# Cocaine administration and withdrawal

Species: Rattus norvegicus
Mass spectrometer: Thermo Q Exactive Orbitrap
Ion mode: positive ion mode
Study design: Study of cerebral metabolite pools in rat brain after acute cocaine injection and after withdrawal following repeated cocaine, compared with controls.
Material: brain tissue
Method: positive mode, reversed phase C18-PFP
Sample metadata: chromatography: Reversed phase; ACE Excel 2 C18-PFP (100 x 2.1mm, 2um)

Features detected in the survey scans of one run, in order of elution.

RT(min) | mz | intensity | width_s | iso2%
4.97 | 201.0 | 9.8e4 | 5 | -
4.97 | 473.4 | 7.1e4 | 3 | -
4.97 | 451.2 | 7.1e4 | 2 | -
4.97 | 452.1 | 4.2e4 | 2 | -
4.98 | 498.2 | 1.0e5 | 2 | -
4.98 | 248.1 | 9.3e4 | 2 | -
4.98 | 343.3 | 8.5e4 | 2 | -
4.98 | 231.2 | 8.2e4 | 3 | -
4.98 | 338.2 | 7.0e4 | 2 | -
4.98 | 350.2 | 5.5e4 | 3 | -
4.98 | 316.2 | 4.1e4 | 11 | -
4.98 | 503.3 | 4.0e4 | 3 | -
4.99 | 196.8 | 1.3e5 | 27 | -
4.99 | 246.1 | 5.2e4 | 3 | -
4.99 | 282.4 | 4.6e4 | 8 | -
5.00 | 304.1 | 5.2e4 | 4 | -
5.00 | 309.2 | 4.5e4 | 3 | -
5.01 | 232.1 | 1.0e5 | 2 | -
5.01 | 215.2 | 7.3e4 | 3 | -
5.01 | 264.0 | 6.3e4 | 3 | -
5.02 | 326.4 | 8.2e4 | 3 | -
5.02 | 221.2 | 5.2e4 | 8 | -
5.02 | 299.4 | 1.3e5 | 2 | -
5.02 | 258.0 | 8.2e4 | 2 | -
5.02 | 254.1 | 8.2e4 | 3 | -
5.02 | 237.2 | 6.2e4 | 3 | -
5.02 | 241.2 | 4.2e4 | 3 | -
5.03 | 116.2 | 1.6e5 | 134 | -
5.03 | 294.1 | 9.1e4 | 2 | -
5.04 | 398.4 | 8.4e4 | 2 | -
5.04 | 248.1 | 6.9e4 | 2 | -
5.04 | 599.0 | 5.6e4 | 2 | -
5.05 | 271.1 | 1.6e5 | 2 | -
5.05 | 233.2 | 4.8e4 | 12 | -
5.05 | 558.2 | 4.6e4 | 2 | -
5.05 | 532.4 | 4.1e4 | 2 | -
5.05 | 563.5 | 3.9e4 | 3 | -
5.05 | 335.2 | 1.5e5 | 2 | -
5.05 | 239.2 | 9.6e4 | 2 | -
5.05 | 216.2 | 6.8e4 | 10 | -
5.05 | 295.2 | 5.2e4 | 4 | -
5.06 | 389.1 | 8.3e4 | 3 | -
5.06 | 373.1 | 6.2e4 | 3 | -
5.06 | 424.7 | 5.7e4 | 3 | -
5.06 | 397.1 | 5.1e4 | 3 | -
5.07 | 339.3 | 1.1e5 | 2 | -
5.07 | 483.1 | 5.6e4 | 2 | -
5.07 | 284.1 | 1.4e5 | 2 | -
5.08 | 454.1 | 8.1e4 | 2 | -
5.09 | 400.4 | 1.5e5 | 2 | -
5.09 | 267.2 | 1.4e5 | 2 | -
5.09 | 519.8 | 9.1e4 | 3 | -
5.09 | 302.2 | 4.8e4 | 3 | -
5.09 | 523.2 | 4.5e4 | 2 | -
5.09 | 459.4 | 4.3e4 | 2 | -
5.10 | 342.0 | 1.7e5 | 2 | -
5.10 | 570.3 | 9.6e4 | 2 | 19
5.10 | 325.2 | 9.0e4 | 3 | -
5.10 | 341.3 | 8.0e4 | 2 | -
5.10 | 343.0 | 7.6e4 | 2 | -
5.10 | 539.4 | 7.5e4 | 2 | -
5.10 | 545.7 | 4.0e4 | 3 | -
5.10 | 570.0 | 7.5e4 | 3 | -
5.10 | 440.5 | 4.7e4 | 3 | -
5.11 | 179.2 | 5.8e4 | 3 | -
5.12 | 228.4 | 1.2e5 | 2 | -
5.12 | 251.2 | 8.1e4 | 3 | -
5.12 | 621.4 | 4.1e4 | 5 | -
5.12 | 244.1 | 1.0e5 | 4 | -
5.12 | 282.5 | 5.8e4 | 5 | -
5.13 | 243.1 | 1.0e5 | 3 | -
5.13 | 265.2 | 8.8e4 | 2 | -
5.13 | 225.2 | 8.0e4 | 2 | -
5.13 | 259.2 | 6.5e4 | 5 | -
5.13 | 276.1 | 5.3e4 | 6 | -
5.14 | 236.2 | 6.9e4 | 2 | -
5.14 | 327.2 | 6.9e4 | 2 | -
5.14 | 344.0 | 6.4e4 | 2 | -
5.14 | 645.4 | 4.4e4 | 3 | -
5.14 | 383.1 | 1.3e5 | 2 | -
5.14 | 669.1 | 1.0e5 | 2 | -
5.14 | 646.3 | 8.5e4 | 3 | -
5.14 | 456.0 | 6.4e4 | 2 | -
5.14 | 345.2 | 5.9e4 | 4 | -
5.14 | 378.1 | 5.7e4 | 2 | -
5.14 | 377.1 | 5.2e4 | 2 | -
5.14 | 455.1 | 4.7e4 | 2 | -
5.14 | 595.0 | 4.6e4 | 5 | -
5.14 | 668.3 | 4.4e4 | 4 | -
5.14 | 95.6 | 4.1e4 | 4 | -
5.15 | 322.3 | 5.0e4 | 2 | -
5.16 | 466.1 | 7.2e4 | 2 | -
5.16 | 574.2 | 6.1e4 | 3 | -
5.16 | 298.2 | 4.7e4 | 2 | -
5.16 | 297.1 | 9.5e4 | 2 | -
5.16 | 320.1 | 8.9e4 | 2 | -
5.16 | 296.2 | 7.6e4 | 2 | -
5.16 | 294.1 | 6.9e4 | 2 | -
5.16 | 277.1 | 5.2e4 | 4 | -
5.16 | 423.2 | 4.5e4 | 6 | -
5.16 | 649.9 | 4.1e4 | 4 | -
5.17 | 331.4 | 9.3e4 | 4 | -
5.18 | 642.2 | 1.2e5 | 2 | -
5.18 | 674.4 | 4.1e4 | 2 | -
5.18 | 341.9 | 1.5e5 | 2 | -
5.18 | 431.4 | 6.9e4 | 2 | -
5.18 | 373.3 | 6.0e4 | 2 | -
5.18 | 432.4 | 4.2e4 | 2 | -
5.20 | 365.3 | 5.4e4 | 2 | -
5.21 | 360.0 | 1.0e5 | 1 | -
5.22 | 284.1 | 1.6e5 | 2 | -
5.22 | 319.3 | 1.0e5 | 2 | -
5.22 | 506.1 | 5.5e4 | 10 | -
5.22 | 332.1 | 1.5e5 | 2 | -
5.22 | 262.1 | 8.3e4 | 2 | -
5.22 | 245.0 | 6.1e4 | 2 | -
5.22 | 268.2 | 5.7e4 | 3 | -
5.23 | 329.3 | 1.0e5 | 4 | -
5.23 | 422.1 | 5.6e4 | 2 | -
5.24 | 289.1 | 1.5e5 | 2 | -
5.24 | 461.3 | 7.8e4 | 2 | -
5.24 | 463.3 | 6.7e4 | 1 | -
5.24 | 445.4 | 5.4e4 | 2 | -
5.24 | 429.2 | 5.3e4 | 2 | -
5.24 | 425.3 | 5.2e4 | 3 | -
5.24 | 465.3 | 4.7e4 | 3 | -
5.24 | 91.2 | 4.1e4 | 2 | -
5.24 | 392.3 | 4.0e4 | 4 | -
5.25 | 420.2 | 4.5e4 | 4 | -
5.25 | 333.4 | 1.3e5 | 2 | -
5.25 | 219.3 | 6.8e4 | 2 | -
5.25 | 149.1 | 5.6e4 | 3 | -
5.25 | 191.2 | 4.5e4 | 3 | -
5.26 | 299.2 | 1.4e5 | 2 | -
5.26 | 301.2 | 1.4e5 | 3 | -
5.26 | 272.0 | 1.3e5 | 3 | -
5.26 | 654.8 | 1.1e5 | 2 | -
5.26 | 271.3 | 6.9e4 | 2 | -
5.26 | 255.1 | 5.9e4 | 2 | -
5.26 | 282.8 | 5.1e4 | 6 | -
5.26 | 578.5 | 4.5e4 | 3 | -
5.26 | 406.3 | 4.1e4 | 3 | -
5.27 | 274.2 | 5.1e4 | 11 | -
5.28 | 200.3 | 8.4e4 | 2 | -
5.28 | 399.3 | 5.1e4 | 3 | -
5.29 | 101.2 | 1.3e5 | 12 | -
5.29 | 105.0 | 7.2e4 | 6 | -
5.29 | 287.5 | 4.7e4 | 3 | -
5.29 | 596.4 | 4.4e4 | 2 | -
5.29 | 641.7 | 4.2e4 | 9 | -
5.29 | 377.6 | 7.7e4 | 4 | -
5.29 | 323.3 | 4.5e4 | 3 | -
5.29 | 268.5 | 4.0e4 | 3 | -
5.30 | 522.8 | 7.9e4 | 2 | -
5.30 | 316.2 | 6.5e4 | 5 | -
5.31 | 516.3 | 8.0e4 | 2 | -
5.31 | 474.2 | 6.5e4 | 3 | -
5.31 | 538.2 | 4.1e4 | 5 | -
5.31 | 620.6 | 3.9e4 | 7 | -
5.31 | 273.1 | 8.1e4 | 3 | -
5.31 | 371.2 | 5.1e4 | 2 | -
5.31 | 293.3 | 4.6e4 | 8 | -
5.31 | 606.0 | 4.0e4 | 3 | -
5.32 | 257.0 | 1.1e5 | 6 | -
5.32 | 718.4 | 6.8e4 | 4 | -
5.32 | 689.2 | 5.5e4 | 6 | -
5.33 | 684.3 | 8.7e4 | 2 | -
5.33 | 608.3 | 6.9e4 | 7 | -
5.33 | 480.1 | 4.5e4 | 3 | -
5.33 | 467.6 | 4.0e4 | 3 | -
5.34 | 304.1 | 1.7e5 | 1 | -
5.34 | 550.8 | 1.3e5 | 2 | -
5.34 | 309.3 | 7.7e4 | 2 | -
5.34 | 287.1 | 6.1e4 | 2 | -
5.34 | 295.2 | 5.8e4 | 4 | -
5.34 | 609.3 | 5.2e4 | 5 | -
5.34 | 303.6 | 4.4e4 | 3 | -
5.34 | 317.2 | 4.0e4 | 2 | -
5.34 | 401.4 | 4.0e4 | 4 | -
5.35 | 638.3 | 1.4e5 | 2 | -
5.35 | 312.3 | 7.8e4 | 3 | -
5.35 | 444.2 | 7.4e4 | 3 | -
5.35 | 356.2 | 5.6e4 | 3 | -
5.35 | 488.3 | 5.5e4 | 2 | -
5.35 | 405.2 | 5.1e4 | 3 | -
5.35 | 576.4 | 4.7e4 | 2 | -
5.35 | 594.4 | 4.2e4 | 5 | -
5.35 | 637.4 | 5.0e4 | 5 | -
5.35 | 303.0 | 4.4e4 | 4 | -
5.36 | 298.5 | 5.4e4 | 2 | -
5.36 | 535.6 | 4.2e4 | 3 | -
5.36 | 532.4 | 4.2e4 | 7 | -
5.37 | 999.1 | 1.6e5 | 2 | -
5.37 | 932.0 | 1.4e5 | 2 | -
5.37 | 533.5 | 8.7e4 | 3 | -
5.37 | 548.1 | 7.3e4 | 2 | -
5.37 | 497.3 | 5.8e4 | 2 | -
5.37 | 244.3 | 5.7e4 | 2 | -
5.37 | 342.1 | 1.5e5 | 2 | -
5.37 | 541.4 | 9.8e4 | 3 | -
5.37 | 471.4 | 9.3e4 | 2 | -
5.37 | 975.2 | 7.3e4 | 1 | -
5.37 | 533.3 | 6.0e4 | 7 | -
5.37 | 812.6 | 4.7e4 | 4 | -
5.37 | 951.2 | 4.2e4 | 3 | -
5.38 | 540.4 | 1.6e5 | 2 | -
5.38 | 498.3 | 1.1e5 | 2 | -
5.38 | 347.3 | 5.8e4 | 2 | -
5.38 | 266.2 | 5.4e4 | 2 | -
5.38 | 468.3 | 4.8e4 | 2 | -
5.38 | 536.3 | 4.2e4 | 5 | -
5.39 | 636.3 | 6.4e4 | 2 | -
5.39 | 96.4 | 5.0e4 | 5 | -
5.39 | 537.4 | 4.9e4 | 5 | -
5.39 | 269.0 | 4.5e4 | 6 | -
5.40 | 351.3 | 8.7e4 | 2 | -
5.40 | 612.4 | 4.2e4 | 5 | -
5.40 | 944.9 | 1.6e5 | 2 | -
5.40 | 664.3 | 1.6e5 | 2 | 24
5.40 | 274.7 | 5.9e4 | 2 | -
5.40 | 865.6 | 5.2e4 | 2 | -
5.40 | 686.4 | 5.2e4 | 3 | -
5.40 | 890.5 | 4.1e4 | 2 | -
5.40 | 995.1 | 4.1e4 | 5 | -
5.40 | 864.6 | 4.0e4 | 3 | -
5.41 | 474.3 | 1.5e5 | 2 | -
5.41 | 903.1 | 1.1e5 | 2 | -
5.41 | 316.1 | 7.8e4 | 3 | -
5.41 | 970.9 | 5.3e4 | 2 | -
5.41 | 813.5 | 4.2e4 | 5 | -
5.42 | 719.5 | 1.5e5 | 3 | -
5.42 | 318.1 | 1.3e5 | 3 | -
5.42 | 929.1 | 6.6e4 | 2 | -
5.42 | 317.3 | 4.1e4 | 3 | -
5.42 | 601.8 | 3.9e4 | 3 | -
5.42 | 816.5 | 3.9e4 | 6 | -
5.42 | 814.5 | 3.9e4 | 4 | -
5.42 | 662.4 | 1.3e5 | 2 | -
5.42 | 344.2 | 9.3e4 | 3 | -
5.42 | 678.5 | 7.4e4 | 2 | -
5.42 | 747.6 | 4.8e4 | 3 | -
5.42 | 606.3 | 4.6e4 | 3 | -
5.42 | 746.7 | 4.3e4 | 3 | -
5.42 | 586.4 | 4.1e4 | 5 | -
5.42 | 631.5 | 4.0e4 | 4 | -
5.43 | 722.4 | 7.9e4 | 3 | -
5.43 | 283.1 | 6.3e4 | 2 | -
5.43 | 679.6 | 6.1e4 | 2 | -
5.43 | 595.5 | 4.4e4 | 3 | -
5.43 | 535.2 | 4.3e4 | 2 | -
5.43 | 674.5 | 4.0e4 | 3 | -
5.43 | 587.4 | 3.9e4 | 5 | -
5.44 | 590.4 | 1.2e5 | 2 | 22
5.44 | 634.3 | 8.6e4 | 3 | -
5.44 | 199.0 | 8.1e4 | 5 | -
5.44 | 591.3 | 7.3e4 | 4 | -
5.44 | 760.6 | 5.8e4 | 2 | -
5.44 | 279.1 | 4.9e4 | 2 | -
5.44 | 349.4 | 4.5e4 | 2 | -
5.44 | 629.5 | 4.0e4 | 4 | -
5.44 | 596.5 | 4.0e4 | 2 | -
5.44 | 415.4 | 4.0e4 | 2 | -
5.44 | 979.1 | 1.3e5 | 3 | 29
5.44 | 458.3 | 8.7e4 | 3 | -
5.44 | 551.5 | 8.4e4 | 2 | -
5.44 | 463.5 | 6.4e4 | 3 | -
5.44 | 995.9 | 6.2e4 | 4 | -
5.44 | 419.5 | 5.8e4 | 2 | -
5.44 | 287.9 | 5.6e4 | 4 | -
5.44 | 663.4 | 5.6e4 | 8 | -
5.44 | 558.1 | 5.1e4 | 4 | -
5.44 | 561.5 | 4.7e4 | 6 | -
5.44 | 459.4 | 4.6e4 | 3 | -
5.44 | 267.0 | 4.5e4 | 4 | -
5.44 | 559.4 | 3.9e4 | 2 | -
5.45 | 917.4 | 9.4e4 | 2 | -
5.45 | 916.5 | 8.2e4 | 2 | -
5.45 | 774.4 | 7.5e4 | 3 | -
5.45 | 680.4 | 6.7e4 | 3 | -
5.45 | 996.3 | 6.5e4 | 3 | -
5.45 | 414.1 | 6.0e4 | 3 | -
5.45 | 773.5 | 5.7e4 | 2 | -
5.45 | 288.8 | 5.2e4 | 3 | -
5.45 | 978.1 | 4.4e4 | 2 | -
5.46 | 377.4 | 1.6e5 | 1 | -
5.46 | 774.1 | 1.5e5 | 4 | -
5.46 | 378.3 | 8.7e4 | 4 | -
5.46 | 776.1 | 5.9e4 | 3 | -
5.46 | 982.3 | 5.2e4 | 2 | -
5.46 | 772.4 | 5.0e4 | 2 | -
5.46 | 539.5 | 4.6e4 | 4 | -
5.46 | 772.9 | 4.6e4 | 3 | -
5.46 | 621.8 | 4.1e4 | 5 | -
5.46 | 771.1 | 3.9e4 | 3 | -
5.46 | 570.4 | 9.8e4 | 2 | -
5.46 | 564.4 | 7.6e4 | 3 | -
5.46 | 661.3 | 7.2e4 | 5 | -
5.46 | 563.6 | 7.0e4 | 4 | -
5.46 | 983.1 | 5.4e4 | 2 | -
5.46 | 531.8 | 3.9e4 | 3 | -
5.47 | 272.4 | 1.2e5 | 1 | -
5.47 | 565.2 | 1.1e5 | 2 | -
5.47 | 569.3 | 9.5e4 | 2 | -
5.47 | 282.4 | 8.6e4 | 2 | -
5.47 | 534.0 | 8.3e4 | 2 | -
5.47 | 607.1 | 7.7e4 | 4 | -
5.47 | 280.1 | 6.0e4 | 3 | -
5.47 | 469.6 | 5.7e4 | 2 | -
5.47 | 284.3 | 5.4e4 | 3 | -
5.47 | 613.3 | 4.7e4 | 2 | -
5.47 | 536.4 | 4.6e4 | 3 | -
5.47 | 511.6 | 4.1e4 | 8 | -
5.47 | 268.4 | 4.0e4 | 9 | -
5.48 | 725.7 | 1.0e5 | 3 | -
5.48 | 508.4 | 8.4e4 | 2 | -
5.48 | 466.3 | 7.6e4 | 2 | -
5.48 | 607.5 | 4.9e4 | 7 | -
5.48 | 725.1 | 4.8e4 | 3 | -
5.49 | 617.3 | 5.5e4 | 2 | -
5.49 | 299.3 | 6.7e4 | 2 | -
5.50 | 546.4 | 9.2e4 | 2 | -
5.50 | 568.5 | 4.9e4 | 2 | -
5.51 | 677.9 | 8.8e4 | 3 | -
5.51 | 611.4 | 4.8e4 | 4 | -
5.51 | 613.8 | 4.0e4 | 3 | -
5.51 | 664.4 | 1.6e5 | 2 | -
5.51 | 345.5 | 1.4e5 | 2 | -
5.51 | 679.9 | 1.4e5 | 2 | -
5.51 | 332.1 | 1.3e5 | 3 | -
5.51 | 728.3 | 8.3e4 | 5 | -
5.51 | 752.5 | 5.4e4 | 2 | -
5.51 | 333.1 | 5.3e4 | 3 | -
5.51 | 974.9 | 5.1e4 | 3 | -
5.51 | 627.6 | 5.1e4 | 2 | -
5.51 | 311.3 | 5.1e4 | 3 | -
5.51 | 580.9 | 5.0e4 | 3 | -
5.51 | 603.5 | 5.0e4 | 1 | -
5.51 | 706.0 | 4.6e4 | 4 | -
5.51 | 704.4 | 4.5e4 | 4 | -
5.51 | 688.3 | 4.4e4 | 3 | -
5.51 | 690.0 | 4.1e4 | 1 | -
5.51 | 895.3 | 4.1e4 | 3 | -
5.51 | 474.2 | 4.1e4 | 3 | -
5.51 | 676.7 | 4.1e4 | 2 | -
5.51 | 605.4 | 4.0e4 | 3 | -
5.52 | 161.0 | 1.7e5 | 5 | -
5.52 | 101.2 | 1.3e5 | 3 | -
5.52 | 96.9 | 9.9e4 | 8 | -
5.52 | 198.9 | 9.3e4 | 5 | -
5.52 | 403.4 | 7.7e4 | 2 | -
5.52 | 186.1 | 7.4e4 | 4 | -
5.52 | 610.3 | 7.0e4 | 4 | -
5.52 | 728.7 | 6.6e4 | 3 | -
5.52 | 919.4 | 5.8e4 | 1 | -
5.52 | 282.9 | 5.2e4 | 3 | -
5.52 | 451.3 | 5.1e4 | 5 | -
5.52 | 512.5 | 5.0e4 | 6 | -
5.52 | 612.6 | 4.5e4 | 3 | -
5.52 | 286.7 | 4.2e4 | 4 | -
5.52 | 424.2 | 4.1e4 | 3 | -
5.52 | 948.7 | 4.0e4 | 3 | -
5.53 | 454.3 | 1.5e5 | 2 | -
5.53 | 315.1 | 7.5e4 | 3 | -
5.53 | 476.3 | 6.3e4 | 2 | -
5.53 | 495.7 | 5.8e4 | 2 | -
5.53 | 828.7 | 5.7e4 | 3 | -
5.53 | 628.2 | 5.2e4 | 3 | -
5.53 | 331.3 | 4.7e4 | 3 | -
5.53 | 830.7 | 4.1e4 | 1 | -
5.53 | 777.0 | 6.8e4 | 1 | -
5.53 | 330.2 | 6.4e4 | 3 | -
5.53 | 292.1 | 4.9e4 | 3 | -
5.53 | 336.3 | 4.4e4 | 3 | -
5.53 | 114.2 | 4.3e4 | 4 | -
5.53 | 802.6 | 3.9e4 | 3 | -
5.54 | 637.6 | 5.9e4 | 3 | -
5.54 | 288.2 | 5.5e4 | 4 | -
5.54 | 447.3 | 5.0e4 | 2 | -
5.54 | 680.4 | 4.8e4 | 2 | -
5.55 | 922.5 | 9.3e4 | 2 | -
5.55 | 442.2 | 9.1e4 | 2 | -
5.55 | 636.3 | 7.2e4 | 3 | -
5.55 | 920.2 | 7.2e4 | 1 | -
5.55 | 270.4 | 4.0e4 | 4 | -
5.55 | 958.6 | 1.6e5 | 2 | -
5.55 | 638.2 | 6.1e4 | 2 | -
5.55 | 317.2 | 5.8e4 | 2 | -
5.55 | 845.0 | 5.3e4 | 2 | -
5.55 | 843.8 | 5.3e4 | 3 | -
5.55 | 845.9 | 5.1e4 | 5 | -
5.55 | 679.5 | 4.4e4 | 3 | -
5.56 | 325.4 | 1.2e5 | 2 | -
5.56 | 897.1 | 8.2e4 | 3 | -
5.56 | 980.8 | 6.3e4 | 2 | -
5.56 | 991.9 | 5.8e4 | 5 | -
5.56 | 895.8 | 5.5e4 | 1 | -
5.56 | 897.6 | 5.0e4 | 2 | -
5.56 | 855.7 | 5.0e4 | 4 | -
5.56 | 990.9 | 4.7e4 | 2 | -
5.56 | 708.8 | 4.7e4 | 3 | -
